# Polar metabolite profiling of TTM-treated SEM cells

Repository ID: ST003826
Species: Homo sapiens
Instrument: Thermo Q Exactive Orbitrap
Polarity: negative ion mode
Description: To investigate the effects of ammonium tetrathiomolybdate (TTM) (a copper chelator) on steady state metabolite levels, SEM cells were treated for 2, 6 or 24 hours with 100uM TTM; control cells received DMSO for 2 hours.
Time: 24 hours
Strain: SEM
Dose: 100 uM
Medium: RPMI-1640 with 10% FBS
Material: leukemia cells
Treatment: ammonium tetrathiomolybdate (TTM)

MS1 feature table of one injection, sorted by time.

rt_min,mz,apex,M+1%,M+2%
3.12,424.991,2.3e6,-,-
3.12,426.286,5.6e5,-,-
3.12,285.061,5.5e5,-,-
3.12,413.029,5.3e5,-,-
3.12,317.087,5.0e5,-,-
3.12,247.045,4.9e5,-,-
3.12,85.029,4.5e5,-,-
3.12,400.948,4.5e5,-,-
3.12,256.046,3.3e5,-,-
3.12,265.028,3.0e5,-,-
3.12,193.050,2.2e5,-,-
3.14,151.051,1.8e6,-,-
3.14,212.056,7.8e5,-,-
3.14,274.983,4.4e5,-,-
3.14,315.035,3.4e5,-,-
3.14,214.035,3.1e5,-,-
3.14,301.995,2.7e5,-,-
3.14,157.050,2.5e5,-,-
3.14,387.056,2.4e5,-,-
3.14,284.023,2.1e5,-,-
3.16,155.985,2.0e6,-,-
3.16,147.030,1.5e6,-,-
3.16,159.066,3.8e5,-,-
3.16,170.009,3.7e5,-,-
3.16,177.997,3.5e5,-,-
3.16,296.077,2.3e5,-,-
3.18,365.974,3.2e6,13,12
3.18,124.991,2.9e6,-,-
3.18,275.040,2.3e6,16,-
3.18,333.013,2.3e6,-,-
3.18,454.967,1.1e6,-,-
3.18,171.030,1.0e6,-,-
3.18,167.994,8.9e5,-,-
3.18,89.024,8.7e5,-,-
3.18,183.077,5.4e5,-,-
3.18,179.991,4.9e5,-,-
3.18,161.009,4.9e5,-,-
3.18,149.993,4.8e5,-,-
3.18,382.005,4.6e5,-,-
3.18,364.985,4.6e5,-,-
